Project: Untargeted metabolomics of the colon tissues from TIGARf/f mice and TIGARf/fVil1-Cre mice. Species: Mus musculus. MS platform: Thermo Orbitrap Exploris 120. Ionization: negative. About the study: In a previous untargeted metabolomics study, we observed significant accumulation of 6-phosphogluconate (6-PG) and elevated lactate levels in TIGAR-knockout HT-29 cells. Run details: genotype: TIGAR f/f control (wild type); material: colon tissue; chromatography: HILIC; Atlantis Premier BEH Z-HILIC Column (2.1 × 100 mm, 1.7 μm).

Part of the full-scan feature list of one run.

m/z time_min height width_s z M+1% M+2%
657.1243 5.18 1.1e6 4 1 24 -
675.1214 5.18 1.1e6 4 1 28 -
179.0462 5.18 6.8e5 3 - - -
673.0982 5.18 4.4e5 5 - - -
347.0523 5.18 3.9e5 3 - - -
307.0745 5.18 2.8e6 4 - - -
143.0462 5.18 1.8e6 3 1 8 -
203.0866 5.18 1.6e6 4 - - -
210.0884 5.18 1.1e6 4 1 12 -
406.0014 5.18 9.4e5 4 - - -
613.1601 5.18 7.6e5 3 1 24 -
76.5195 5.18 5.8e5 4 - - -
335.0649 5.18 3.8e5 3 - - -
283.2643 5.18 3.6e5 48 - - -
128.0353 5.19 2.0e6 2 - - -
161.0455 5.19 1.5e6 2 - - -
344.0317 5.19 1.3e6 4 1 18 -
651.1163 5.19 8.6e5 4 - - -
197.0568 5.19 3.5e5 4 - - -
202.0788 5.19 2.5e6 4 1 14 -
87.0087 5.19 2.4e6 4 1 5 -
133.0143 5.19 1.4e6 1 - - -
177.0339 5.19 1.4e6 3 1 8 -
309.0842 5.19 3.4e5 4 - - -
74.0247 5.20 8.2e5 15 - - -
201.0710 5.20 7.8e5 4 1 21 -
460.0250 5.20 5.3e5 3 - - -
440.0507 5.20 4.3e5 3 - - -
128.0353 5.21 1.5e6 2 - - -
210.9105 5.21 7.6e5 4 - - -
264.9340 5.21 5.8e5 2 - - -
196.8949 5.21 2.1e6 2 - - -
88.0404 5.21 2.0e6 3 - - -
366.0494 5.21 5.4e5 4 - - -
462.0327 5.21 4.9e5 2 - - -
686.0994 5.21 4.5e5 3 1 22 -
101.0244 5.22 8.4e5 6 - - -
99.0452 5.22 7.8e5 3 - - -
115.0037 5.22 6.6e5 6 - - -
178.8843 5.22 4.0e5 5 - - -
141.0170 5.22 2.6e6 7 1 4 -
196.8952 5.22 1.7e6 1 - - -
133.0143 5.22 1.5e6 2 - - -
146.0459 5.22 7.5e5 2 - - -
161.0456 5.23 2.6e6 2 - - -
969.1852 5.23 4.1e5 4 1 42 -
340.0580 5.23 3.3e5 3 - - -
321.1304 5.23 3.1e6 4 1 13 3
796.0765 5.23 4.6e5 3 1 33 -
307.1147 5.24 1.3e6 3 1 15 -
168.9894 5.24 1.2e6 7 - - -
418.0014 5.24 8.9e5 2 1 15 -
744.1052 5.24 6.0e5 2 1 30 -
319.0743 5.24 4.7e5 4 - - -
147.0299 5.25 1.7e6 1 - - -
684.0838 5.25 1.1e6 3 1 28 -
443.1256 5.25 3.3e5 5 - - -
195.0510 5.25 1.9e6 2 - - -
562.0358 5.25 1.1e6 3 1 23 -
774.0944 5.25 1.1e6 4 - - -
174.0230 5.25 6.0e5 3 - - -
578.0095 5.25 3.7e5 3 - - -
88.0404 5.26 1.8e6 1 - - -
112.0517 5.26 1.5e6 2 - - -
712.2894 5.26 6.0e5 4 - - -
133.0143 5.26 2.4e6 1 - - -
225.0616 5.26 1.7e6 3 - - -
304.0787 5.26 1.4e6 5 1 14 12
245.1143 5.26 6.1e5 4 - - -
132.0125 5.26 4.6e5 3 - - -
432.5761 5.27 2.9e6 5 - - -
195.0510 5.27 2.3e6 3 1 8 -
165.0404 5.27 2.1e6 2 - - -
280.0497 5.27 1.2e6 2 1 11 -
232.0826 5.27 8.3e5 3 - - -
335.0749 5.27 8.0e5 2 - - -
99.0088 5.27 6.3e5 5 - - -
413.0802 5.27 6.2e5 3 - - -
112.0517 5.27 1.5e6 6 - - -
270.0290 5.27 5.7e5 2 - - -
425.0802 5.27 5.3e5 3 - - -
847.1105 5.27 5.0e5 3 - - -
853.1186 5.27 4.9e5 3 1 38 -
135.0299 5.27 4.8e5 6 - - -
282.0384 5.28 3.4e6 4 1 9 -
147.0299 5.28 3.1e6 6 1 7 -
87.0088 5.28 2.9e6 6 - - -
129.0194 5.28 2.8e6 5 - - -
298.0238 5.28 2.5e6 5 - - -
831.1370 5.28 2.4e6 3 1 33 -
165.0404 5.28 1.9e6 5 - - -
231.0986 5.28 1.9e6 2 1 12 -
993.6561 5.28 1.8e6 2 2 60 -
73.5673 5.28 1.4e6 3 - - -
101.0244 5.28 1.1e6 8 - - -
103.0037 5.28 8.8e5 9 - - -
175.0248 5.28 6.6e5 5 - - -
245.9711 5.28 6.1e5 4 - - -
388.0645 5.28 5.1e5 3 - - -
188.9626 5.28 4.6e5 2 - - -
351.0565 5.28 4.4e5 2 - - -
601.0778 5.28 3.8e5 2 - - -
330.0765 5.28 3.5e5 4 - - -
218.0670 5.28 3.5e6 1 - - -
580.1219 5.28 1.9e6 4 1 26 -
183.9707 5.28 1.8e6 4 - - -
83.0138 5.28 5.6e5 4 - - -
116.9286 5.28 4.7e5 5 - - -
194.9969 5.28 4.0e5 4 - - -
386.0423 5.28 3.8e5 2 - - -
147.0429 5.28 1.3e6 3 - - -
687.1069 5.28 9.4e5 3 - - -
253.0500 5.28 7.2e5 3 - - -
396.0601 5.28 6.9e5 3 - - -
403.5551 5.29 3.2e6 5 1 6 -
273.0278 5.29 3.0e6 2 - - -
246.9918 5.29 2.2e6 3 - - -
433.0778 5.29 1.2e6 4 2 27 -
96.9695 5.29 1.2e6 2 - - -
867.1634 5.29 5.8e5 3 - - -
148.0525 5.29 3.8e5 2 - - -
156.9364 5.29 3.8e5 4 - - -
84.0455 5.29 3.4e5 3 - - -
114.0197 5.29 2.1e6 1 - - -
134.0473 5.29 1.0e6 9 - - -
337.0631 5.29 6.3e5 3 - - -
119.0350 5.29 5.6e5 5 - - -
556.0836 5.29 5.1e5 2 - - -
543.0614 5.29 4.0e5 2 - - -
936.1472 5.30 1.5e6 2 1 35 -
795.1393 5.30 1.0e6 2 - - -
578.1241 5.30 3.6e5 2 - - -
866.1600 5.30 1.5e6 3 - - -
85.0295 5.30 1.1e6 8 - - -
331.0550 5.30 5.9e5 3 - - -
351.0148 5.30 4.9e5 4 - - -
70.0298 5.30 4.2e5 4 - - -
168.0278 5.31 2.1e6 4 - - -
808.1184 5.31 1.9e6 4 1 26 -
958.1281 5.31 8.7e5 2 - - -
165.9602 5.31 5.0e5 4 - - -
673.0911 5.31 3.7e5 2 - - -
129.0324 5.31 3.3e5 2 - - -
301.0654 5.31 3.3e6 2 1 10 -
201.0710 5.31 2.0e6 3 - - -
442.0729 5.31 1.9e6 2 1 13 -
72.0091 5.31 7.9e5 3 - - -
204.0513 5.31 7.4e5 4 - - -
541.1174 5.31 6.4e5 5 - - -
100.0404 5.31 5.2e5 3 - - -
244.0285 5.31 4.9e5 4 - - -
110.9839 5.31 4.8e5 4 - - -
606.9124 5.31 4.3e5 3 - - -
98.0248 5.31 4.1e5 8 - - -
735.1774 5.31 3.7e5 4 - - -
118.9986 5.31 3.7e5 5 - - -
184.0017 5.31 3.6e5 3 - - -
817.1204 5.31 3.5e5 3 - - -
89.0244 5.32 2.7e6 5 - - -
464.0550 5.32 5.8e5 2 - - -
323.0474 5.32 5.2e5 2 - - -
273.3425 5.32 5.2e5 3 - - -
280.0131 5.32 4.7e5 3 - - -
333.0050 5.32 4.5e5 2 - - -
96.9695 5.32 1.7e6 2 - - -
262.0391 5.32 1.5e6 4 - - -
306.0288 5.32 1.5e6 4 - - -
110.9853 5.32 1.2e6 4 - - -
214.0721 5.32 1.2e6 4 - - -
241.0119 5.32 1.2e6 3 - - -
78.9582 5.32 1.0e6 3 - - -
404.0568 5.32 8.4e5 4 - - -
353.0039 5.32 6.1e5 2 - - -
209.0303 5.32 4.3e5 6 - - -
281.2487 5.32 3.7e5 2 - - -
273.3453 5.32 3.5e5 3 - - -
777.2065 5.32 3.4e5 2 - - -
569.0654 5.32 2.6e6 2 1 18 -
133.0273 5.32 6.5e5 4 - - -
272.7324 5.32 5.4e5 4 - - -
219.0704 5.32 5.0e5 5 - - -
585.0392 5.32 4.9e5 2 - - -
473.0507 5.32 4.3e5 2 - - -
428.0572 5.33 3.3e6 3 1 15 -
843.1105 5.33 6.7e5 2 - - -
444.0311 5.33 5.5e5 2 - - -
724.0847 5.33 5.3e5 2 - - -
370.9684 5.33 4.8e5 3 - - -
316.0146 5.33 3.8e5 2 - - -
543.1331 5.33 3.7e5 1 - - -
196.9761 5.33 3.6e5 3 - - -
163.0248 5.33 1.5e6 3 - - -
321.9853 5.33 6.5e5 2 - - -
597.0739 5.33 6.0e5 2 - - -
865.0923 5.33 5.3e5 2 - - -
193.0353 5.34 3.4e6 4 1 11 -
220.9761 5.34 8.4e5 3 - - -
450.0390 5.34 7.4e5 2 - - -
207.0146 5.34 6.2e5 2 - - -
466.0131 5.34 3.8e5 2 - - -
89.0244 5.34 2.7e6 2 - - -
241.0024 5.34 2.3e6 7 - - -
362.0406 5.34 2.1e6 2 1 19 49
105.0193 5.34 2.0e6 2 - - -
100.9336 5.34 1.1e6 6 - - -
173.0091 5.34 9.4e5 9 - - -
269.0878 5.34 9.1e5 2 - - -
113.0245 5.34 8.1e5 5 - - -
365.0179 5.34 7.8e5 2 - - -
115.9207 5.34 6.7e5 2 - - -
143.9758 5.34 6.2e5 3 - - -
189.0212 5.34 6.1e5 1 - - -
272.0446 5.34 5.6e5 4 - - -
303.0237 5.34 5.5e5 2 - - -
448.1028 5.34 5.3e5 4 - - -
248.9689 5.34 4.4e5 2 - - -
272.0543 5.34 3.7e5 4 - - -
605.0590 5.34 3.4e5 1 - - -
307.1147 5.35 3.7e6 2 1 13 -
231.0623 5.35 1.6e6 3 1 10 -
309.0317 5.35 1.3e6 2 - - -
125.9653 5.35 8.0e5 3 - - -
72.9931 5.35 7.6e5 5 - - -
131.0350 5.35 6.7e5 2 - - -
295.0935 5.35 4.8e5 1 - - -
320.9875 5.35 3.8e5 2 - - -
193.0353 5.35 2.9e6 1 1 13 -
128.0354 5.35 2.7e6 3 - - -
129.0194 5.36 1.2e6 2 1 11 -
331.0136 5.36 6.9e5 2 - - -
346.9868 5.36 4.1e5 2 - - -
422.9535 5.36 3.3e5 3 - - -
133.0336 5.36 2.3e6 1 - - -
280.1038 5.36 4.2e5 3 - - -
154.0122 5.36 4.1e5 4 - - -
261.0728 5.37 2.2e6 3 1 11 -
225.0993 5.37 1.2e6 3 1 11 -
141.0170 5.37 1.6e6 3 - - -
274.1045 5.37 8.5e5 4 - - -
478.0478 5.37 5.6e5 3 1 14 -
87.0088 5.37 1.1e6 3 - - -
133.0143 5.38 2.1e6 3 1 5 -
200.0564 5.38 1.8e6 9 1 10 -
217.0078 5.38 7.4e5 4 1 6 -
236.0153 5.38 3.6e5 5 - - -
116.9286 5.38 3.8e5 4 - - -
146.9660 5.38 3.7e5 1 - - -
179.0561 5.39 9.3e5 2 - - -
296.0082 5.39 2.3e6 8 - - -
112.0517 5.39 1.4e6 6 - - -
345.0099 5.39 7.4e5 3 1 10 -
193.0354 5.40 1.8e6 2 - - -
134.8947 5.40 4.0e5 5 - - -
224.0235 5.40 8.0e5 4 - - -
194.9058 5.41 7.0e5 6 - - -
116.9286 5.41 4.6e5 2 - - -
377.1131 5.41 8.5e5 3 1 13 5
144.0666 5.41 3.3e5 1 - - -
193.0354 5.41 1.8e6 2 - - -
128.0354 5.41 1.7e6 2 - - -
278.0130 5.42 7.4e5 3 1 8 -
201.0255 5.42 7.2e5 18 - - -
74.0248 5.42 6.1e5 2 - - -
566.1575 5.42 4.3e5 3 1 23 -
179.0561 5.42 8.3e5 3 - - -
124.0074 5.42 8.2e5 4 - - -
116.9286 5.43 4.6e5 3 - - -
160.0615 5.43 3.7e5 1 - - -
253.0500 5.43 3.4e5 3 - - -
334.1257 5.43 3.6e6 4 1 13 2
141.0170 5.43 2.1e6 5 - - -
146.9660 5.43 1.1e6 4 - - -
189.0598 5.43 9.7e5 2 1 16 -
239.0344 5.43 7.7e5 3 1 8 -
678.8205 5.43 3.5e5 10 2 70 -
316.1151 5.44 5.1e5 4 1 16 -
105.0194 5.44 3.4e5 3 - - -
146.0459 5.44 1.1e6 2 - - -
304.1151 5.44 7.1e5 3 1 11 -
273.0341 5.44 4.7e5 3 - - -
425.5684 5.44 4.0e5 4 2 32 -
128.0354 5.45 3.2e6 2 1 7 -
170.0459 5.45 2.3e6 3 1 8 1
144.0667 5.45 9.0e5 2 1 10 -
74.0247 5.45 6.6e5 8 - - -
287.9818 5.45 3.5e5 3 1 14 -
130.0510 5.45 3.5e6 1 - - -
168.9894 5.45 1.0e6 4 - - -
102.0561 5.45 6.2e5 4 - - -
73.0295 5.45 5.0e5 7 - - -
114.0197 5.46 3.3e6 2 - - -
179.0561 5.46 7.6e5 9 - - -
134.8947 5.46 3.8e5 4 - - -
351.1192 5.46 5.1e5 3 1 19 -
141.0170 5.47 1.9e6 4 - - -
182.0435 5.47 9.9e5 3 1 7 -
71.0138 5.47 7.1e5 3 - - -
142.0510 5.47 5.7e5 3 1 8 -
116.0717 5.47 3.9e5 5 - - -
112.0517 5.47 1.4e6 2 - - -
259.0184 5.47 1.1e6 2 1 6 -
132.0303 5.48 1.4e6 2 - - -
112.0404 5.48 9.0e5 3 1 6 -
371.0703 5.48 8.7e5 2 1 15 -
96.9931 5.48 3.4e5 2 - - -
71.0139 5.48 8.7e5 1 - - -
156.0303 5.49 3.2e6 3 1 6 -
115.0037 5.49 2.7e6 1 1 4 -
168.9893 5.49 1.1e6 2 - - -
337.0777 5.49 7.2e5 3 1 16 -
273.9661 5.49 7.1e5 2 1 7 -
78.9590 5.49 3.0e6 1 - - -
96.9696 5.49 3.5e5 2 - - -
272.0888 5.50 1.0e6 2 - - -
147.0299 5.50 5.8e5 3 - - -
111.0088 5.50 2.3e6 3 - - -
554.1141 5.50 9.7e5 1 1 17 -
365.0015 5.50 7.7e5 2 1 9 -
87.0087 5.50 6.2e5 2 - - -
412.0313 5.50 3.4e5 3 - - -
89.0244 5.51 2.2e6 3 - - -
212.9626 5.51 4.0e5 2 - - -
85.0043 5.51 3.5e5 4 - - -
541.0354 5.51 7.8e5 2 1 19 -
240.0184 5.51 6.0e5 2 - - -
713.0492 5.51 3.8e5 2 - - -
371.0187 5.51 3.6e5 2 - - -
402.9863 5.51 3.5e5 2 - - -
196.8949 5.51 1.9e6 5 - - -
366.9652 5.51 1.0e6 2 - - -
271.9315 5.51 8.5e5 2 1 30 -
250.9727 5.51 7.8e5 2 - - -
268.9372 5.51 5.0e5 2 - - -
800.0696 5.51 4.4e5 3 - - -
363.0327 5.51 4.4e5 2 - - -
252.0184 5.52 1.3e6 2 1 8 -
401.0251 5.52 4.6e5 2 - - -
408.0463 5.52 1.9e6 2 - - -
258.0385 5.52 1.8e6 3 1 9 -
390.0357 5.52 1.4e6 4 - - -
168.9813 5.52 1.0e6 4 - - -
298.0239 5.52 7.0e5 4 - - -
373.0215 5.52 4.6e5 4 - - -
178.8842 5.52 4.2e5 4 - - -
695.0868 5.53 2.9e6 2 1 24 5
89.0244 5.53 2.2e6 1 - - -
369.0212 5.53 1.8e6 4 1 14 -
105.0193 5.53 1.1e6 5 - - -
165.0405 5.53 9.5e5 4 - - -
217.0161 5.53 8.1e5 4 - - -
976.1027 5.53 5.2e5 3 1 34 -
216.9446 5.53 4.8e5 3 - - -
384.9952 5.53 4.3e5 3 - - -
313.0137 5.53 4.1e5 3 - - -
446.9647 5.53 4.0e5 2 - - -
365.0528 5.53 3.7e5 3 - - -
145.0143 5.53 1.5e6 2 - - -
211.0013 5.53 7.6e5 3 - - -
364.9496 5.53 7.1e5 2 - - -
717.0686 5.53 5.6e5 2 1 29 -
400.9707 5.53 3.3e5 2 - - -
202.0788 5.54 2.2e6 4 - - -
201.0710 5.54 9.3e5 3 1 13 25
577.0586 5.54 3.9e5 3 - - -
304.1151 5.54 3.8e5 4 - - -
517.0377 5.54 3.0e6 2 1 19 -
112.0517 5.54 1.5e6 7 - - -
402.9945 5.54 8.7e5 2 - - -
954.1210 5.54 8.5e5 3 1 40 -
348.0363 5.54 7.2e5 3 - - -
558.0645 5.55 3.0e6 3 1 22 -
302.5335 5.55 1.9e6 3 2 26 -
203.0866 5.55 1.3e6 4 - - -
111.0200 5.55 8.6e5 3 - - -
563.0688 5.55 6.2e5 3 - - -
145.0143 5.55 2.2e6 2 1 5 -
314.0188 5.55 1.5e6 4 - - -
399.0094 5.55 9.7e5 4 1 13 -
180.8999 5.55 9.5e5 3 - - -
124.0074 5.55 7.8e5 4 - - -
269.9159 5.55 7.5e5 3 1 26 -
494.0468 5.55 7.5e5 3 1 17 -
225.0075 5.55 5.5e5 3 - - -
372.0696 5.55 4.7e5 2 - - -
209.0303 5.55 4.0e5 4 - - -
253.0500 5.55 3.5e5 4 - - -
362.9338 5.55 3.3e5 2 - - -
628.0560 5.55 3.0e6 3 1 19 -
380.9444 5.55 2.2e6 2 - - -
248.9571 5.55 1.9e6 2 - - -
398.9551 5.55 1.4e6 2 - - -
147.0299 5.55 9.7e5 4 - - -
228.9575 5.55 7.7e5 2 - - -
644.0301 5.55 7.1e5 3 - - -
361.0171 5.55 6.1e5 2 - - -
242.0340 5.55 5.6e5 2 - - -
192.9000 5.55 4.7e5 3 - - -
798.0544 5.55 4.0e5 2 1 33 -
266.9215 5.55 3.3e5 2 - - -
470.0467 5.56 2.8e6 2 1 14 5
